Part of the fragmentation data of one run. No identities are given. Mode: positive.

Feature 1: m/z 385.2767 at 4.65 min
          mz       Height
     383.221          100
     357.971           17
     348.071           17
     343.174           16
     326.996           16
     323.233           17
     254.256           19
     211.116           18
     206.084           17
     182.050           17
     175.111           17
     147.124           16
     141.029           19
     122.106           16

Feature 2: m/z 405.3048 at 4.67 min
          mz       Height
     403.246           67
     402.232           82
     369.900           57
     356.068           60
     325.071          100
     277.178           92
     257.059           69
     228.118           58
     189.100           63
     187.988           57
     177.094           72
     173.069           93
     124.084           55
     111.984           54

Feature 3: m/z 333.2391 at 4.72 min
          mz       Height
     331.181           72
     317.212          100
     306.065           59
     305.115           54
     300.221           51
     299.196           70
     295.158           54
     289.178           76
     287.168           54
     274.848           54
     258.926           58
     166.060           74
     145.097           60
     119.086           57

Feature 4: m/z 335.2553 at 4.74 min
          mz       Height
     333.204          100
     332.286            8
     319.222           10
     299.199            8
     269.100            8
     263.318            8
     250.250            9
     246.162           11
     197.977            9
     197.127            8
     158.962            8
     151.109            8
     150.096            8
     106.076            8

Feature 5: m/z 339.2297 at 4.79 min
          mz       Height
     337.231          100
     334.407           71
     322.186           73
     311.199           76
     295.204           79
     290.119           76
     277.198           69
     273.178           91
     259.113           83
     164.921           76
     147.045           71
     139.026           76
     131.094           91
      51.031           69

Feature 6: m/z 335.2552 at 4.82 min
          mz       Height
     333.203          100
     287.159           40
     273.089           25
     269.043           25
     247.163           43
     246.196           25
     246.158           50
     245.160           23
     233.112           24
     222.963           25
     221.089           25
     219.121           23
     200.090           23
     173.092           25

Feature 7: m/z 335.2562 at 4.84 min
          mz       Height
     333.205           95
     301.086           11
     289.212           13
     287.159           25
     278.146           18
     273.183           11
     246.160          100
     232.924           14
     219.140           11
     207.100           29
     206.127           14
     171.116           12
     161.098           14
     151.079           12

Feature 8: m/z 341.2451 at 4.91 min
          mz       Height
     339.227           55
     339.190          100
     323.196           98
     301.228           40
     299.151           35
     281.111           40
     277.180           72
     269.165           39
     237.103           35
     221.137           37
     201.035           38
     192.034           36
     135.080           47
     129.073           33

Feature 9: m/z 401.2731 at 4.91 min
          mz       Height
     374.188           66
     357.172           71
     317.206           63
     303.127           60
     296.289           60
     295.121          100
     256.208           70
     235.092           66
     223.112           64
     222.035           74
     195.051           62
     177.031           60
     135.001           66
     129.148           96

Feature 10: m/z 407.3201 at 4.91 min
          mz       Height
     405.260          100
     387.282           19
     333.197           24
     332.913           19
     328.203           18
     264.148           18
     253.097           17
     247.096           18
     230.115           30
     225.123           22
     190.092           17
     181.120           17
     178.017           18
     167.085           19

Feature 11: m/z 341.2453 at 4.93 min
          mz       Height
     339.189          100
     323.199           37
     285.139           24
     277.177           37
     277.129           28
     275.205           24
     250.143           32
     192.111           29
     187.114           26
     173.014           24
     164.059           26
     149.093           43
     137.094           29
      97.065           24

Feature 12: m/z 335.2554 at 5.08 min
          mz       Height
     333.206          100
     333.132           39
     317.210           25
     299.205           26
     291.192           96
     273.183           42
     245.117           32
     235.136           26
     207.099           30
     185.101           26
     141.072           26
     121.114           32
     111.078           26
     109.064           42

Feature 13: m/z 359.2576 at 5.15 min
          mz       Height
     357.198           66
     357.188           66
     357.147           44
     339.158          100
     339.044           41
     338.127           43
     326.134           40
     313.173           45
     311.170           51
     283.016           40
     239.210           40
     167.085           40
     158.931           40
     143.088           40

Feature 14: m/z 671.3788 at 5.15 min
          mz       Height
     653.297           64
     645.639           31
     621.268           34
     612.291           38
     593.275          100
     583.288           50
     565.326           38
     494.234           34
     397.216           36
     363.217           33
     359.220           75
     335.223           82
     311.098           35
     247.134           33

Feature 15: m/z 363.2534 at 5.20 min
          mz       Height
     361.236          100
     361.164            6
     345.667            5
     329.248            5
     319.041            5
     318.092            5
     299.194            5
     282.902            4
     279.253            4
     226.956            5
     195.085            4
     173.103            5
     158.965            5
     143.087            5

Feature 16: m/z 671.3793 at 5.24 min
          mz       Height
     654.299           29
     653.298           92
     621.271           43
     610.272           15
     595.274           16
     594.280           34
     593.272          100
     579.261           17
     547.238           16
     521.253           17
     520.245           23
     495.225           18
     456.248           17
     363.208           37

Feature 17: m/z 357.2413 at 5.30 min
          mz       Height
     336.945           56
     320.098           64
     288.919          100
     263.189           61
     243.209           53
     237.086           57
     229.121           61
     196.098           54
     183.094           60
     175.992           51
     173.109           53
     153.057           55
     135.115           60
      86.916           60

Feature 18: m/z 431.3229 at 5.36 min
          mz       Height
     429.258           97
     428.237           77
     389.207           77
     386.136          100
     362.090           80
     355.112           84
     321.144           75
     296.163           86
     261.136           86
     258.142           78
     224.169           77
     216.145           86
     215.061           77
     187.070           84

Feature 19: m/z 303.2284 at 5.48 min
          mz       Height
     303.232           41
     301.214           81
     285.220           10
     231.133           11
     199.109           10
     182.092          100
     173.132            9
     171.126           13
     167.069           27
     159.114           10
     154.096           10
     147.118            9
     135.114           10
     103.057            9

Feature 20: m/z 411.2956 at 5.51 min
          mz       Height
     409.289          100
     409.226           18
     408.333           19
     373.187           18
     371.177           20
     370.157           20
     365.083           18
     333.142           16
     246.096           17
     232.776           21
     211.151           21
     164.937           17
     159.137           17
     129.071           16

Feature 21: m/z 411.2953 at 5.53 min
          mz       Height
     409.289          100
     373.164            9
     371.159           12
     362.165            9
     358.848            9
     327.007            9
     319.246            9
     281.135           10
     275.079            9
     209.126           10
     191.144            9
     172.125            9
     161.154            9
      95.087            8

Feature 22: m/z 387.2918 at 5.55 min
          mz       Height
     385.236          100
     367.213           11
     351.723           10
     342.161            9
     310.975           10
     309.125           10
     303.882           10
     251.059           11
     243.183           10
     235.143           11
     211.128            9
     177.057            9
     149.088            9
     133.064           22

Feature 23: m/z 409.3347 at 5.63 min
          mz       Height
     407.275           87
     407.190          100
     389.173           69
     388.899           72
     387.671           68
     347.935           77
     345.010           75
     340.193           70
     338.053           69
     322.169           73
     225.127           70
     181.121           72
     153.097           73
     106.079           66

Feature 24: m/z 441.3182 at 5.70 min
          mz       Height
     426.168           63
     424.279           47
     403.197           66
     373.177           56
     362.118           47
     361.232           57
     340.197           46
     339.188           47
     334.154           54
     319.219           53
     272.164          100
     224.009           53
     184.027           46
     179.142           55

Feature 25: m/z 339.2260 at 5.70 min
          mz       Height
     329.926           81
     291.192           92
     277.203           76
     237.028           88
     229.157           86
     226.167           75
     169.108           81
     163.075           88
     159.115           75
     155.083           78
     133.105           78
     121.101           76
     117.078          100
      59.063           75

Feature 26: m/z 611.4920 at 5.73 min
          mz       Height
     567.231            6
     566.241            6
     549.287            7
     546.279            8
     523.342            6
     496.281            6
     481.164            6
     365.202            8
     357.080            6
     351.185            6
     321.220            6
     318.209           21
     317.208          100
     305.119            7

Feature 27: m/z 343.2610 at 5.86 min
          mz       Height
     341.209          100
     327.216           22
     326.216           34
     325.215           64
     316.063           14
     312.683           15
     287.240           14
     259.820           14
     169.095           25
     167.042           15
     165.091           14
     159.113           17
     149.096           14
     105.069           14

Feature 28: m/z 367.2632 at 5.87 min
          mz       Height
     365.268           21
     365.207          100
     365.136           26
     350.218           20
     349.203           22
     345.213           14
     327.189           26
     307.243           15
     287.134           14
     265.973           13
     255.127           20
     217.109           14
     209.104           17
     149.134           13

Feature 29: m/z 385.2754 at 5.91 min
          mz       Height
     383.221          100
     365.197           84
     355.245           68
     355.217           88
     341.210           60
     336.277           61
     321.266           79
     297.145           58
     274.140           77
     261.942           58
     256.147          100
     239.186           57
     231.903           58
     107.085           57

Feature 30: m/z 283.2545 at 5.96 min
          mz       Height
     281.164           78
     280.188           83
     272.127           69
     267.202          100
     247.167           50
     239.124           69
     239.025           83
     233.140           83
     187.032           96
     186.146           80
     164.008           89
     161.099           70
     155.013           76
     141.060           82

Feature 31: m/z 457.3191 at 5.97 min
          mz       Height
     425.272           10
     332.204           14
     331.202           32
     299.921           10
     241.161           29
     240.160          100
     235.134            9
     226.876            9
     225.741            8
     212.163            9
     211.143            8
     187.117           10
     128.081            8
     127.074           60

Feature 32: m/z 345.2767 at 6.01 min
          mz       Height
     343.223          100
     327.225           82
     325.214           27
     295.153           24
     282.189           24
     255.146           32
     215.142           45
     187.157           23
     187.118           26
     175.113           33
     167.018           22
     155.086           21
     149.098           36
     143.085           35

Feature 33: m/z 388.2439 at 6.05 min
          mz       Height
     386.240           63
     385.237          100
     370.218           15
     366.152           26
     356.229           24
     355.225           48
     335.055           19
     304.240           15
     232.023           17
     201.170           16
     178.075           15
     147.119           20
     139.895           15
     105.070           18

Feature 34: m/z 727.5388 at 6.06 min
          mz       Height
     705.336           35
     618.597           37
     553.279           41
     404.154           35
     388.201          100
     381.182           32
     373.203           37
     361.232           77
     264.138           32
     244.146           33
     237.112           33
     161.093           33
     158.964           33
     139.075           35

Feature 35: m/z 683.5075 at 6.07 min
          mz       Height
     660.235           60
     639.248          100
     620.355           57
     548.702           65
     539.212           62
     536.223           65
     497.189           62
     492.705           73
     465.222           59
     386.241           56
     349.267           74
     305.181           63
     167.088           68
     121.110           60

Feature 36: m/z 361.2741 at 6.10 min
          mz       Height
     359.219          100
     353.123           33
     345.242           46
     287.161           36
     282.156           32
     234.101           44
     223.142           40
     213.122           34
     185.094           34
     179.069           34
     164.094           32
     159.074           36
     141.074           40
     132.061           33

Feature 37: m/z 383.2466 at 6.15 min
          mz       Height
     366.217           34
     365.207           33
     353.232           34
     341.312           30
     340.217           31
     256.170           33
     221.157           57
     217.083          100
     216.078           31
     193.080           33
     165.056           34
     151.838           33
     120.091           33
     115.075           33

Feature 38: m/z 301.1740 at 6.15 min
          mz       Height
     285.226           73
     285.162           89
     285.115           78
     278.147           75
     255.209           79
     248.986           71
     234.168           84
     202.139          100
     193.933           83
     185.127           95
     185.100           71
     170.061           95
     130.081           73
      97.065           78

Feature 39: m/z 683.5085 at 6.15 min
          mz       Height
     666.575           25
     655.274          100
     641.233           28
     611.299           27
     572.877           25
     551.297           28
     531.210           39
     478.229           25
     337.120           26
     301.139           39
     243.118           27
     227.118           25
     209.014           29
     162.057           29

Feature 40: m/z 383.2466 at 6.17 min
          mz       Height
     366.217           90
     365.203           48
     339.018           34
     327.142           73
     307.210           34
     301.138           39
     253.155          100
     252.154           59
     221.158           33
     218.092           36
     217.080           51
     197.087           36
     174.133           37
     112.117           37

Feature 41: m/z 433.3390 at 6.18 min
          mz       Height
     431.274          100
     430.324           37
     387.121           36
     381.026           35
     368.203           33
     365.269           72
     309.821           34
     288.133           35
     282.066           42
     240.136           32
     226.950           36
     210.972           35
     105.070           42
      98.904           39

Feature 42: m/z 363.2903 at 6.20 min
          mz       Height
     361.233          100
     325.179            7
     301.134            8
     259.151           12
     226.950            6
     204.062            7
     187.079            7
     186.087           10
     185.110            6
     185.082           41
     159.841            6
     141.067            6
     139.005            7
     129.016           15

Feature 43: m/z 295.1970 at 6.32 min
          mz       Height
     293.237           98
     293.159           46
     289.147           50
     279.231           84
     277.218           58
     275.195           41
     241.187           62
     223.213           38
     193.089           44
     177.166           40
     160.133          100
     151.038           42
     122.108           42
      73.002           37

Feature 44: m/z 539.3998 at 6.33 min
          mz       Height
     431.721            5
     409.186            6
     393.190            5
     365.152            5
     353.206            7
     325.167            5
     308.159           13
     307.159           55
     290.151           24
     289.147          100
     274.947            5
     181.123            4
     170.812            4
     168.901            5

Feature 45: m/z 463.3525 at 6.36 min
          mz       Height
     429.186           80
     377.190           97
     337.162           88
     307.156          100
     278.787           65
     243.789           66
     242.975           70
     227.130           77
     227.106           65
     223.841           68
     186.113           66
     155.087           72
     135.088           64
     111.039           66

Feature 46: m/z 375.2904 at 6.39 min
          mz       Height
     373.240           27
     339.652           27
     327.234           53
     309.233           30
     307.159           58
     295.165           41
     290.148           24
     289.146          100
     275.214           25
     267.183           23
     185.129           25
     170.105           26
     151.069           26
     139.159           28

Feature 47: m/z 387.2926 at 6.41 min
          mz       Height
     385.294           39
     385.236          100
     385.179           40
     371.241           25
     371.207           25
     368.294           25
     266.199           23
     223.069           25
     205.109           27
     192.186           32
     166.009           25
     151.025           22
     147.119           23
     131.088           24

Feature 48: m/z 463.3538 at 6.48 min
          mz       Height
     445.290           56
     388.080           48
     376.653           48
     339.307           47
     320.153           47
     315.142           55
     310.339           50
     297.080           45
     292.815           46
     247.130           46
     230.123           54
     136.062           52
     127.036          100
     121.099           52

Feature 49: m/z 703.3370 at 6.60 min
          mz       Height
     701.368           37
     687.420           37
     671.245           42
     656.275           35
     643.242           47
     619.267           35
     618.249           33
     617.256           63
     616.248          100
     589.251           33
     487.197           45
     484.165           38
     483.171           53
     426.184           42

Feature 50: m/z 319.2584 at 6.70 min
          mz       Height
     317.363           13
     317.208           20
     304.237           24
     299.198           13
     290.210           13
     288.198           15
     287.198          100
     262.167           15
     243.094           13
     225.156           13
     198.941           13
     179.041           14
     168.108           17
      76.054           13

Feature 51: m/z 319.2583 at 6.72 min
          mz       Height
     317.214           61
     317.159           63
     310.159           67
     287.200          100
     273.183           55
     257.146           55
     242.130           56
     240.168           63
     234.123           56
     201.122           56
     170.948           56
     151.101           52
     141.070           63
      50.078           61

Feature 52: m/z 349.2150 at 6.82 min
          mz       Height
     347.252           80
     347.191          100
     330.244           59
     319.347           47
     309.200           49
     277.126           50
     274.977           52
     270.320           80
     226.183           54
     199.177           57
     191.106           48
     163.110           50
     153.166           56
     151.111           54

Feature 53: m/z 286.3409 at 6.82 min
          mz       Height
     284.335           55
     284.294          100
     268.299           69
     256.951           56
     245.121           60
     231.176           61
     212.159           82
     209.090           76
     199.163           66
     178.985           76
     177.044           77
     165.022           63
      97.102           87

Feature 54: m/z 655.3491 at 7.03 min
          mz       Height
     653.295           15
     638.269           23
     637.266           32
     606.237           11
     605.242           44
     578.249           24
     577.246          100
     535.200           14
     533.213           11
     522.225           12
     521.219           20
     517.184           12
     503.205           12
     492.206           16

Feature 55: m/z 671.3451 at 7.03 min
          mz       Height
     654.261           40
     653.261           79
     611.242           54
     594.236           41
     593.241           50
     585.264           40
     584.259           76
     567.263          100
     555.209           42
     540.273           54
     522.214           45
     483.205           76
     468.254           49
     425.209           40

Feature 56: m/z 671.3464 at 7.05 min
          mz       Height
     654.259           50
     653.264           58
     594.242           37
     593.241           43
     585.263           27
     584.259           58
     568.266           29
     567.262          100
     541.271           33
     540.273           45
     522.222           47
     521.219           40
     483.197           35
     439.209           29

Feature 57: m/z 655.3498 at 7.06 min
          mz       Height
     637.262           27
     609.257           20
     606.241           18
     605.231           25
     596.264           25
     579.257           22
     578.245           56
     577.241          100
     567.259           16
     549.213           16
     532.208           18
     521.216           23
     503.203           15
     491.218           19

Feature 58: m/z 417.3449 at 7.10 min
          mz       Height
     404.057           73
     399.280           70
     357.955          100
     355.133           69
     339.259           73
     318.109           67
     311.662           77
     310.176           73
     302.101           66
     235.918           64
     201.966           70
     198.910           64
     191.185           80
     163.074           66

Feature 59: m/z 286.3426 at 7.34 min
          mz       Height
     284.331           73
     284.295           91
     274.933           48
     271.168           44
     265.144          100
     255.100           53
     254.116           54
     249.079           45
     234.905           48
     229.047           47
     228.851           49
     219.893           44
     191.937           61
     182.077           53

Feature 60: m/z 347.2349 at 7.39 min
          mz       Height
     345.232          100
     341.200           47
     327.238           87
     307.185           47
     306.171           45
     285.235           50
     235.069           46
     229.194           47
     189.092           39
     153.061           61
     151.071           40
     145.103           47
     131.089           39
     128.069           41

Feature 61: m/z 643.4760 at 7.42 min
          mz       Height
     643.478            9
     641.448           12
     550.235            9
     489.163           10
     489.133           10
     359.188           20
     342.180           24
     341.230            9
     341.177          100
     295.177            9
     290.115            9
     279.116            9
     219.100            9
     214.136            9

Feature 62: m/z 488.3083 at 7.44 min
          mz       Height
     486.399           67
     486.333           62
     472.249           52
     470.238          100
     469.311           49
     427.308           50
     404.321           52
     347.177           50
     322.183           53
     296.093           48
     288.913           74
     180.101           56
     169.156           46
     167.069           55

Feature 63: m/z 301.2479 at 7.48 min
          mz       Height
     285.220          100
     278.690           76
     237.077           64
     217.213           64
     207.179           65
     175.148           66
     168.112           70
     158.106           64
     149.134           70
     146.104           65
     121.098           66
     119.101           81
     110.116           70
      93.068           76

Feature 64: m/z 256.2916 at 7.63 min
          mz       Height
     253.910           91
     242.008           79
     238.189          100
     229.095           75
     218.088           95
     195.913           73
     178.989           75
     175.148           70
     165.159           71
     146.162           89
     128.150           71
     120.026           80
     109.102           88
     105.066           80

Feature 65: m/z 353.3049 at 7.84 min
          mz       Height
     351.185           82
     350.771           89
     338.349           93
     331.307           82
     327.183           82
     313.291          100
     303.185           82
     288.917           88
     257.084           84
     250.111           84
     220.936           93
     185.089           91
     147.996           98
      78.027           84

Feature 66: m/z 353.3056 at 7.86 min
          mz       Height
     351.274           87
     351.227           86
     349.211           96
     336.265           84
     318.287           82
     303.303           80
     293.082           89
     288.914           93
     277.148           87
     274.920          100
     243.109           86
     225.048           80
     109.099           82
     105.066           93

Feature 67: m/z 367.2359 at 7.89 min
          mz       Height
     345.217           78
     297.167           67
     287.320           76
     263.137           69
     224.198           66
     216.048           66
     205.055           67
     191.095           84
     191.041           79
     183.035          100
     179.038           72
     149.000           69
     112.991           69
      74.975           82

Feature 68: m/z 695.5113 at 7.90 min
          mz       Height
     693.471            5
     692.273           14
     691.468            5
     647.252            5
     386.204            9
     385.208            8
     368.197           22
     367.238           10
     367.194          100
     353.213            6
     180.080            6
     173.129            6
     132.102            6
     102.861            5

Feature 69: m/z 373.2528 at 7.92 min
          mz       Height
     371.298           78
     370.297          100
     368.814           49
     335.171           51
     294.190           62
     293.181           51

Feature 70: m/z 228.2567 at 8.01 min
          mz       Height
     211.224           31
     210.227           30
     203.074           34
     194.138           31
     189.086           27
     187.955           44
     186.956          100
     184.886           34
     163.937           33
     145.957           31
     145.932           65
     143.955           30
     128.951           33
      90.975           55

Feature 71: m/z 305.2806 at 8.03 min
          mz       Height
     287.237           98
     269.231           75
     259.203           53
     235.168          100
     207.136           75
     205.191           49
     201.159           48
     193.125           50
     175.147           68
     167.106           57
     133.098           55
     131.086           46
     123.117           47
     121.099           70

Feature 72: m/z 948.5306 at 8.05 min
          mz       Height
     946.062           53
     943.988           68
     931.405           58
     908.013           48
     815.844           44
     813.077           51
     698.804           48
     661.165           47
     655.743           45
     623.371           45
     587.807           45
     479.343           44
     374.241           47
     226.953          100

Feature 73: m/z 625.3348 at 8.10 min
          mz       Height
     567.387           75
     548.249           73
     538.258           96
     522.253           81
     510.245           69
     499.155           68
     466.225          100
     424.898           76
     421.234           64
     368.195           71
     325.279           65
     315.163           61
     296.107           75
     220.931           69

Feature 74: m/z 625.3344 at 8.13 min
          mz       Height
     622.874           51
     607.291           60
     607.251           70
     569.785           68
     565.244           91
     561.235           51
     547.233           51
     539.262          100
     538.261           55
     537.256           63
     467.237           55
     446.257           51
     220.930           49
     158.967           51

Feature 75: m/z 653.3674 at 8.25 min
          mz       Height
     651.424           68
     651.366           56
     650.915           62
     650.430           54
     635.282           59
     607.261           61
     602.194           61
     576.272           59
     576.221           65
     501.235          100
     483.260           50
     326.889           50
     226.948           67
     140.067           56

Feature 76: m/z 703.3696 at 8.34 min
          mz       Height
     657.255           30
     644.285           27
     643.277           46
     629.260           49
     618.287           31
     616.292           43
     614.235           24
     573.258           36
     572.258           81
     571.257          100
     526.213           22
     525.210           41
     513.173           40
     466.542           26

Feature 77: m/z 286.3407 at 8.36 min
          mz       Height
     284.325           61
     284.300          100
     283.121           36
     280.946           31
     274.128           29
     268.306           35
     266.288           30
     250.947           34
     246.216           37
     220.955           25
     212.058           31
     195.030           25
     163.116           26
     145.030           36

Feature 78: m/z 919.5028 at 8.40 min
          mz       Height
     917.515           80
     904.556          100
     852.330           80
     783.347           87
     683.487           93
     536.848           81
     505.263           83
     473.968           93
     299.106           80
     294.950           80
     245.128           83
     203.066           87
     199.068           85
     175.149           78

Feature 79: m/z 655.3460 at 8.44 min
          mz       Height
     653.433           10
     653.295           14
     637.272           14
     609.267            9
     595.257           12
     577.258           13
     568.271            9
     551.270            9
     505.220           11
     494.193           12
     450.242            9
     362.917           10
     340.291           22
     339.287          100

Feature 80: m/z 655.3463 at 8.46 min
          mz       Height
     653.378            5
     653.296           22
     637.268            7
     635.287            4
     576.269            9
     575.264            7
     552.254            6
     551.264            5
     524.276            5
     478.218            4
     425.231            6
     341.293            5
     340.290           28
     339.286          100

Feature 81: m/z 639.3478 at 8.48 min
          mz       Height
     637.304          100
     621.266           13
     581.241           21
     561.247           27
     538.291           13
     538.256           15
     478.292           12
     475.230           13
     471.131           14
     393.079           32
     338.027           14
     327.232           16
     300.932           12
     224.095           13

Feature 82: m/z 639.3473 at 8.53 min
          mz       Height
     637.299           31
     622.277           34
     621.269           52
     589.237            9
     562.251           39
     561.245          100
     533.253            8
     489.184           11
     487.222           11
     476.207           12
     475.218           13
     461.193            8
     424.224            8
     288.929            8

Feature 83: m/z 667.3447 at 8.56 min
          mz       Height
     650.271           70
     649.267          100
     621.268           39
     590.244           31
     589.245           28
     580.266           31
     564.266           51
     563.265           68
     518.227           48
     517.222           50
     506.198           21
     480.215           39
     479.203           22
     435.215           20

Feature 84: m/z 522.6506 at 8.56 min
          mz       Height
     520.344           52
     519.844           62
     481.331           96
     463.311           77
     431.248           53
     411.292           53
     372.982           58
     293.142           52
     273.956           58
     270.310          100
     249.147           56
     209.154           52
     186.131           56
     158.960           91

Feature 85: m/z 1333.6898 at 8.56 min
          mz       Height
    1279.671            7
    1272.052            8
     671.282            9
     669.284           16
     668.280           37
     667.276          100
     651.268            8
     650.264           16
     649.265           22
     615.062            7
     517.230            7
     401.118            6
     330.813            8
     224.936            7

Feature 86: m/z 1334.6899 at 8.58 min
          mz       Height
    1284.694            9
     879.144            9
     814.185           11
     669.286           23
     668.277           25
     667.275          100
     649.257           19
     631.264           10
     563.258            8
     553.030            9
     420.218            9
     325.206            8
     226.952           17
     200.931           13

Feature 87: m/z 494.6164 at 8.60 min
          mz       Height
     492.550           32
     492.377           29
     486.268           37
     466.509           27
     451.301           27
     371.274           34
     356.909           29
     288.919          100
     285.783           29
     242.284           28
     206.907           30
     188.104           27
     177.116           37
     175.120           29

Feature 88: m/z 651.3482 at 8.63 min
          mz       Height
     649.372           19
     635.285           17
     634.274           16
     633.260           26
     623.276           20
     619.246           18
     602.244           18
     601.240           19
     592.267           31
     573.251          100
     529.228           20
     518.222           17
     487.216           17
     263.126           18

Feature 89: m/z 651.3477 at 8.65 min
          mz       Height
     649.446           22
     635.280           24
     634.268           63
     633.268           80
     602.241           26
     601.247           24
     575.254           28
     574.251           51
     573.249          100
     564.261           22
     562.254           21
     517.225           34
     473.203           29
     226.951           24

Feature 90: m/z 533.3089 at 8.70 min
          mz       Height
     531.386           13
     517.257           28
     516.246           44
     515.241          100
     505.257           20
     500.219           28
     493.132           14
     489.240           15
     487.244           19
     472.229           13
     471.251           12
     396.256           16
     285.221           14
     226.946           21

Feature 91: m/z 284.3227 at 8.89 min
          mz       Height
     282.280          100
     282.172           45
     271.212           48
     265.250           49
     223.240           46
     219.085           45
     207.134           46
     175.148           45
     164.127           54
     141.090           47
     130.128           48
     125.845           48
     111.076           50
      98.068           50

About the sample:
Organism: Cyanobacteria
MS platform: maXis
Preparation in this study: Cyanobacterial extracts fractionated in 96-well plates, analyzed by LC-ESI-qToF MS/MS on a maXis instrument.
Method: LC-ESI-qToF MS/MS, maXis
Dataset: Cyanobacteria
